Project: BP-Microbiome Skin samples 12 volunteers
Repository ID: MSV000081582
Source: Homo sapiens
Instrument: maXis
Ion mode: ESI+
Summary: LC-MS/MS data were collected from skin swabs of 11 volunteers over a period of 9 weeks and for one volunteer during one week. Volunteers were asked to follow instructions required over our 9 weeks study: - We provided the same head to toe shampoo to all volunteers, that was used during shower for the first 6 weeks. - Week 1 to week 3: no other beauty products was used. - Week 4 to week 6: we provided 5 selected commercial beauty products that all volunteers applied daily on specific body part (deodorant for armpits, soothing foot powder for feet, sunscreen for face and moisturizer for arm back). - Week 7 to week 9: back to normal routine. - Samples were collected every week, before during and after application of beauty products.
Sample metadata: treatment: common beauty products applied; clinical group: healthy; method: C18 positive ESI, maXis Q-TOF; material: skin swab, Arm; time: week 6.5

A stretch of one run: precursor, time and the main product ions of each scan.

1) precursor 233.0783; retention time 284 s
233.0783,265 217.1135,371 209.1373,247 202.8250,276 200.1296,1000 197.1128,235 191.1249,335 179.1385,171 169.0981,229 155.0651,129 113.0555,100

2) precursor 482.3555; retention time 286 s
472.7486,345 461.3167,388 447.2770,388 385.1883,360 380.2531,360 365.3305,403 365.2809,1000 317.1191,367 307.9432,396 297.1039,425 290.0566,360 276.1695,439 274.1152,417 263.1227,374 263.0905,374 259.1266,381 249.1537,417 242.7440,381 228.1228,360 227.1210,554 200.1302,374 160.1210,482

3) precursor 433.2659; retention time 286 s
433.2597,336 431.3219,387 431.2517,503 399.2246,701 379.0833,416 373.1921,328 371.2476,533 366.2970,467 366.2866,380 365.2818,1000 365.2730,643 293.1049,423 280.1981,533 271.1774,503 227.1300,547 207.1368,387 189.1126,336 180.9042,518 168.0372,350 155.0725,328 135.1044,460 125.1043,328

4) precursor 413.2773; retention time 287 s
379.2509,527 375.2069,436 348.1906,473 315.1924,527 272.1831,527 261.1527,591 251.2100,509 227.1598,455 221.1537,427 211.1558,464 211.0951,400 209.1155,500 197.1182,582 196.1426,464 193.1251,1000 179.1490,536 169.0513,446 159.1237,636 129.0549,518 119.0859,482 110.1030,627 95.9446,491

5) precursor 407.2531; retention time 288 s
407.2529,1000 405.2634,132 405.2191,86 405.0951,92 402.8416,43 400.8411,57 394.8616,34 366.9584,86 351.1310,77 295.1230,43 267.1526,74 265.1419,83 251.1974,134 245.1938,86 224.2122,65 215.1786,75 206.0823,74 139.0515,379 123.1221,65 121.0370,118 115.0371,220 106.0751,69

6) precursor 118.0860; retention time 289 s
118.0859,1000 103.0564,265

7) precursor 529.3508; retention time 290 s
529.3491,1000 527.3577,283 510.3686,295 498.4790,283 497.1927,337 494.2614,295 469.2712,361 412.8017,325 405.3754,319 258.1387,355 233.0735,301 199.1050,452 189.0828,307 177.0876,331 173.1024,367 160.0832,295 155.1075,367 149.1371,325 147.0807,331 145.0481,404 107.9692,325 89.0591,295

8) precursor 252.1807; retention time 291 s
222.1483,528 216.0573,361 214.9250,629 214.0254,213 210.0971,1000 206.0881,361 199.1498,500 179.1757,454 137.1315,556 113.0575,417 99.0776,231 98.9569,574 83.0264,343

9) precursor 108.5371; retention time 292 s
108.5359,228 98.5122,1000 96.0090,364 90.9457,288 87.0055,396

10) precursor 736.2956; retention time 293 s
734.5234,754 734.4025,692 720.3739,861 665.5521,754 663.9427,877 613.2195,677 574.3979,708 548.1479,708 519.3176,1000 509.1880,769 454.9004,692 394.2418,815 392.7905,738 387.1845,723 371.2437,677 292.0983,908 286.1660,984 251.1692,800 237.0999,769 181.1261,877 162.1017,677 102.0659,815

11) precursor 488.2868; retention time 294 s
455.2568,237 454.3453,270 453.2465,502 428.9390,261 415.2775,228 391.1495,251 328.8731,299 300.1545,232 278.2516,308 261.1948,327 261.1498,218 246.1786,308 245.1427,261 227.1720,308 227.1260,1000 215.0330,237 203.0856,237 189.1048,284 173.0868,294 153.0493,246 139.0729,275 138.0549,346

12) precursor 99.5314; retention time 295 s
97.0265,1000 96.0070,414 88.0228,547 79.0804,219

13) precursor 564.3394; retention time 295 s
561.3440,662 552.2515,689 548.3296,730 547.3063,838 544.2593,622 529.3048,878 522.3711,703 509.3138,852 489.2767,744 433.2563,635 401.2076,716 398.2426,649 396.9583,635 387.2036,757 383.2166,676 378.2825,730 373.2350,784 265.0741,649 213.1133,878 187.1443,649 171.1048,797 149.1323,1000

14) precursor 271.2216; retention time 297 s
253.9430,333 253.2119,754 253.1896,1000 249.0659,877 240.2232,263 237.1183,597 236.1556,597 219.2158,597 211.2050,842 209.0208,754 193.9743,491 147.1120,579

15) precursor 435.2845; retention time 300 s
435.2859,1000 433.2696,149 433.2576,111 417.2798,103 392.2942,151 369.2317,149 347.1232,130 270.1406,103 260.0938,125 227.1449,180 214.9133,101 209.1214,117 201.1692,175 189.1210,114 187.0708,109 140.0545,122 139.0751,125 139.0501,740 125.1020,125 121.1099,215 121.0355,159 93.0423,167

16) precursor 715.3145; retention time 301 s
715.3143,1000 713.4650,444 713.4225,353 666.4089,414 665.4290,414 661.6039,361 629.3131,398 515.3026,338 511.2087,414 505.0382,504 447.2163,338 433.2148,361 295.1061,376 227.1540,414 217.1041,376 201.1072,384 195.1306,406 177.0585,338 170.9566,451 167.1082,361 164.0972,331 155.0750,353

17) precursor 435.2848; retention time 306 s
435.2843,1000 425.2291,74 417.2766,49 390.1082,93 379.1607,49 374.2029,48 365.7563,82 261.2237,49 256.1686,46 251.0811,46 245.1473,70 221.1214,65 219.1011,58 187.1497,70 185.1129,64 170.8968,73 140.0545,69 139.0497,274 134.0683,69 125.0598,49 121.0401,70 119.0861,68

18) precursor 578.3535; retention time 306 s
562.3376,383 543.3170,731 504.2211,429 416.2364,543 401.2912,403 397.2158,409 387.2397,456 355.2072,638 355.1509,483 280.1715,389 245.1370,604 228.1378,483 227.1266,1000 214.1157,376 213.1087,376 201.1693,443 189.1129,624 188.1382,376 175.1039,429 171.1037,416 157.0842,429 125.1021,456

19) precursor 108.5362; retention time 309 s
106.5157,562 103.6425,178 99.5312,459 98.5138,1000 87.0036,391

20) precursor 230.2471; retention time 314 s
230.2439,1000 208.1078,431 195.0361,210 172.9507,263 113.9598,377

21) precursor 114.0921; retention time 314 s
114.0913,1000 83.0372,142

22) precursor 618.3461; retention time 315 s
583.3175,523 569.3154,360 565.3428,384 562.3830,314 557.2279,337 554.8185,308 529.1531,349 414.2163,355 413.2197,1000 397.2245,558 357.0299,395 285.0604,366 278.1682,390 257.1364,326 249.1817,355 245.1419,372 227.1232,599 187.1032,738 187.0271,320 185.0829,413 140.0732,390 117.0898,314

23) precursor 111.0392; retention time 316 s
108.5399,385 101.0102,97 100.2365,128 100.1828,174 99.5332,641 98.5130,1000 87.0036,344

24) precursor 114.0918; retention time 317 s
114.0935,1000 106.8750,87 103.0120,301

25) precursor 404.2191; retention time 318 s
404.2155,641 402.1678,828 389.2371,625 388.2376,782 388.1984,625 383.2244,938 379.2536,766 370.1797,782 352.9627,922 337.1075,766 335.0448,625 331.2531,657 311.7891,688 309.2354,828 265.2068,688 245.1472,750 224.0606,938 183.1383,1000 141.0514,657 140.0639,985 125.0976,797 80.9493,688

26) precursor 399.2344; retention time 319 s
399.2357,1000 397.1903,288 383.1776,144 369.0598,171 364.8177,124 361.2368,164 347.2529,137 345.2406,124 339.1362,124 338.1594,120 337.1104,174 324.2137,147 295.8373,127 271.1446,157 267.1072,144 235.2089,174 205.0477,187 175.0933,117 175.0447,224 169.1006,231 139.0751,137 120.9830,147

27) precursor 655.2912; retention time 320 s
655.2910,1000 653.3481,347 650.2345,153 601.3296,153 599.0746,167 582.0458,143 463.0515,122 451.2018,151 438.1897,124 437.2248,127 437.1957,254 397.2708,130 393.2907,138 371.3404,159 370.2176,138 349.2226,132 333.2021,148 291.2018,161 282.9833,135 261.1527,182 249.1033,130 203.0739,140

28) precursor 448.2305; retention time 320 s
431.2079,190 430.2858,101 396.2492,174 393.3134,231 363.0388,146 339.8062,101 298.1359,206 297.1995,117 297.1351,307 284.9597,142 281.1303,104 279.1273,174 268.2747,149 264.9573,133 256.9676,225 203.1504,111 195.8308,177 160.0278,142 153.1032,76 151.0781,244 133.0643,1000 121.1470,203

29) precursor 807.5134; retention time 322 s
394.3117,273 393.3102,1000 336.3060,40 335.3075,120 291.2403,49 290.2472,141 268.2643,77 126.0523,46

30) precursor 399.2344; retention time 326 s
399.2389,1000 397.2186,189 382.2442,231 380.2706,207 361.1401,231 339.1618,201 338.2984,189 328.8405,266 290.0531,290 287.1589,195 265.1873,320 263.9941,302 261.0180,367 257.1877,243 251.2007,355 231.0233,201 213.1654,213 211.2195,183 181.1208,213 168.0037,314 133.0557,325 121.0683,308

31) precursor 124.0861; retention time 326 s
124.0894,797 110.5311,441 102.5324,461 101.5264,524 100.0336,1000 92.5348,420 88.5252,406 88.0227,573

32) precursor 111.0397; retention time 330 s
99.5334,617 99.5074,425 99.4638,167 99.0103,217 98.8086,83 98.7770,125 98.6190,192 98.5330,142 98.5124,442 90.5291,1000

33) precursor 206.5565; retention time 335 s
204.9736,254 204.0525,272 202.0526,286 197.0139,384 196.0117,228 195.0468,268 192.9815,232 179.0039,174 160.9885,201 120.9961,232 115.1107,196 105.0342,1000

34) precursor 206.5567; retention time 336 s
204.0526,527 197.0138,323 195.0467,457 195.0387,488 179.0000,307 160.9924,362 149.0683,457 137.0942,433 105.0338,1000

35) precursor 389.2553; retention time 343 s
387.2627,442 387.1688,398 372.2418,425 371.3241,434 371.2437,1000 371.0100,434 363.1147,487 319.1472,398 302.0481,442 261.2107,381 245.1390,637 227.1375,478 223.0618,478 217.0870,496 201.1454,664 189.1675,434 185.0506,478 171.1073,602 155.1096,442 149.0230,496 145.1247,637 107.0498,496

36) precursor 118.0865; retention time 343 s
118.0868,1000 100.0237,435

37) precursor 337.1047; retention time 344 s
337.1000,1000 335.3249,71 335.2181,305 321.3065,91 320.1601,37 319.2892,137 319.2502,117 317.9621,94 317.2075,100 317.1154,120 303.3105,114 303.2239,151 296.2614,151 291.2054,162 282.2616,125 282.2248,122 196.1315,154 195.2083,103 178.1632,103 173.1155,97 87.0834,66

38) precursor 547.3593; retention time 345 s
547.3551,1000 545.3423,664 515.3364,412 498.1904,428 459.2481,428 448.2636,454 447.2793,428 431.1236,428 416.7328,529 395.0908,639 356.2455,487 235.0991,386 205.1388,471 187.1442,571 185.1452,395 169.0876,445 169.0075,386 165.0893,521 158.0873,412 140.0733,428 137.1082,471 96.0849,454

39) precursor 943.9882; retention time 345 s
943.9886,1000 906.4293,193 878.3467,156 873.4340,234 795.1910,183 705.2524,153 694.4294,163 673.3337,142 624.9814,163 526.1120,146 513.0393,156 498.4919,173 472.8303,153 454.3109,149 419.2199,169 404.0313,153 353.7957,176 302.1551,159 201.1606,149 193.1085,220 167.1029,153 149.0763,214

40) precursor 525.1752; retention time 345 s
525.1723,1000 523.3722,355 493.3786,309 474.8035,342 468.7886,382 457.3445,335 452.7571,342 439.3224,428 422.8012,335 413.3185,375 412.2523,329 392.8218,342 369.7091,421 311.2414,296 245.1065,349 243.1621,362 217.1953,296 195.1249,480 156.0791,296 99.0439,441 95.0491,342 91.0530,362

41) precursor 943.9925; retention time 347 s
943.9971,1000 941.4515,185 940.4636,163 925.5590,167 900.7768,167 892.4907,174 828.3237,219 700.9515,167 697.2144,211 684.4185,219 681.2082,174 667.4200,230 607.3067,167 575.4226,159 573.4215,163 558.1251,230 527.3031,248 493.3215,233 445.3306,226 441.2080,200 421.9231,196 333.1769,178

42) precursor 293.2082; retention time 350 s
275.2057,615 274.1021,586 254.0222,529 250.0551,629 235.1632,300 219.1687,600 216.0807,629 163.1081,529 160.1210,1000 160.0556,443 145.1032,657

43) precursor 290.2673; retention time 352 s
258.1162,391 255.2229,696 250.9361,594 231.2096,783 220.9410,710 187.0952,696 109.1020,1000 87.0556,652

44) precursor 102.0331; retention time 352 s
97.0421,352 97.0279,1000 88.0236,291 84.9594,229 83.0463,219 79.0183,238

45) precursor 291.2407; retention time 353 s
291.2393,779 277.2740,353 272.9644,647 272.2816,456 257.2042,897 256.2340,676 255.2357,603 248.8556,676 238.9369,397 215.0561,662 208.8138,882 177.1219,676 171.1281,559 161.1362,721 160.0605,868 141.1009,1000 135.0743,691 94.0748,529

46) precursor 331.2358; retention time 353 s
331.2348,385 329.3164,406 329.2803,518 329.2118,308 313.2318,343 313.1524,245 281.1704,552 276.1595,301 274.1678,315 265.2487,350 259.2225,552 220.2117,350 210.1402,329 178.9389,461 149.0576,1000 135.1182,434 127.1089,399 113.0702,406 109.0688,427 107.0838,329 82.9793,497 80.9475,322

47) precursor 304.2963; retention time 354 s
304.2991,1000 288.1162,172 287.2160,162 284.1483,234 274.8989,179 265.1288,197 245.1346,217 241.0155,141 233.1371,166 221.2513,197 212.2364,421 205.0163,169 177.1615,176 155.1813,210 149.0108,159 143.1414,214 133.0809,248 107.0703,172 97.0636,190 92.0688,176 91.0558,348 90.9809,169

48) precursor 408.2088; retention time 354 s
393.2790,176 385.1333,322 373.0920,288 369.1894,151 361.2456,273 343.1713,229 338.8358,44 334.1100,273 329.2513,229 328.2674,312 328.2349,229 327.2483,1000 305.2002,195 297.2064,400 279.2203,200 225.0494,229 220.2146,219 207.2110,185 191.0889,166 185.0397,63 157.0840,239

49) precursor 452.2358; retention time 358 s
444.1445,287 435.2200,411 428.1653,426 427.2033,372 423.1738,644 423.1002,450 383.1000,326 373.2883,341 371.2755,1000 345.0709,310 332.1873,520 323.2732,582 315.6659,349 315.1963,372 309.1760,326 274.7278,372 266.1109,357 243.1686,434 211.1416,364 210.0424,295 207.2084,341 140.0710,349

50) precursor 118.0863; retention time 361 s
118.5095,35 118.0852,1000 117.9432,168 117.8655,151

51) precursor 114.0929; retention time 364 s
114.0919,1000 103.0140,205 97.0852,185

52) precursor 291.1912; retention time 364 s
289.1667,274 279.2504,82 273.0202,767 255.2244,575 255.0370,507 250.9329,493 249.0909,493 237.2223,507 220.2088,575 158.9709,1000 107.0724,986 89.0626,808

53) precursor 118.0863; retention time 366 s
118.0869,1000 98.5125,185

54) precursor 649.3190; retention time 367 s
649.3210,1000 647.4244,231 631.8088,130 529.3714,251 526.8740,132 516.6028,124 393.1608,145 389.1858,135 367.1374,122 365.1274,184 337.1261,161 330.1647,145 307.1552,166 287.1554,122 274.8759,127 265.1613,137 239.0858,140 219.0951,155 209.1213,124 201.1353,197 173.0867,171 127.0775,122

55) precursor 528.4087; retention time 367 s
528.4048,1000 526.3329,283 508.0088,265 493.2508,313 479.7852,271 446.8883,301 416.7855,349 412.3251,265 383.2320,271 372.2401,265 370.1527,349 338.2142,259 319.1010,289 313.2896,319 265.9388,331 261.1078,337 238.0803,271 217.1983,313 201.1438,259 195.1360,313 117.0964,482 105.0314,343

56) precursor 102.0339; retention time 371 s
97.0304,344 95.8785,542 88.0236,803 79.0197,1000

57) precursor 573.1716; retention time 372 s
573.1736,1000 559.2527,75 506.9922,60 502.3121,65 495.2662,67 387.3214,55 382.0911,63 381.1033,49 332.1979,53 313.1711,80 305.2107,56 281.0805,77 272.2325,55 245.1409,61 233.0692,67 197.1378,57 191.1028,80 190.1147,50 167.1030,68 125.0953,50 111.0458,69 83.0482,55

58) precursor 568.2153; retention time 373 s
568.2229,238 565.3837,189 552.1715,182 551.1816,192 530.3063,199 393.2671,160 371.1477,221 342.1021,167 341.3802,288 341.1049,641 323.2156,160 321.9588,189 269.2165,160 213.0985,231 199.1862,185 193.0881,281 193.0616,228 149.0611,1000 140.0708,238 127.1066,192 110.1051,174 105.0314,167

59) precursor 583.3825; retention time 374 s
583.3817,1000 581.3716,529 476.4597,529 467.1759,391 421.2167,384 413.1609,326 375.2569,362 359.9018,449 345.2367,341 332.2159,391 325.1054,326 320.2133,355 313.1804,341 291.1950,377 275.2022,377 257.1843,370 235.2057,377 212.9099,341 199.1862,355 195.0610,333 117.0942,406 107.0498,355

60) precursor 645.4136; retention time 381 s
642.4715,385 641.7058,373 429.2679,391 387.1725,428 365.1357,1000 353.1827,366 330.8693,354 325.2308,428 318.1818,516 317.1730,789 267.8808,348 239.1458,342 221.1389,379 191.1081,342 165.0968,410 146.0913,410 140.0920,410 133.0877,385 127.1559,391 120.9582,658 113.0638,416 102.0739,428

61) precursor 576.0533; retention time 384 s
576.0534,1000 574.3217,652 570.0353,794 507.1804,587 492.6022,652 479.4197,642 388.8057,620 361.2724,685 353.2407,761 320.8684,717 307.1518,652 284.1753,620 244.1584,772 228.1468,631 221.1361,598 220.9499,783 168.1068,848 158.0899,587 147.0807,587 133.0850,772 125.1287,707 85.1061,707

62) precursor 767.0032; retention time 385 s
767.0045,1000 757.9855,280 747.4816,294 716.4844,248 541.2952,332 467.2022,337 406.7655,252 399.1436,327 366.1328,304 356.2458,271 339.2059,252 330.7432,327 291.2315,308 283.1709,248 281.1806,280 269.1646,313 247.2047,477 175.0934,327 163.1132,252 155.1031,397 147.0904,271 133.0970,332

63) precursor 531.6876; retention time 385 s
529.8400,406 529.3422,783 516.1425,413 513.3506,493 493.1716,406 482.3581,478 470.4391,406 440.8075,457 377.6835,457 317.1723,457 254.1449,913 233.0826,442 227.1301,783 210.1162,413 199.1275,442 188.1055,1000 174.0899,398 150.1025,413 136.1207,420 133.0866,761 123.1178,406 97.1029,449
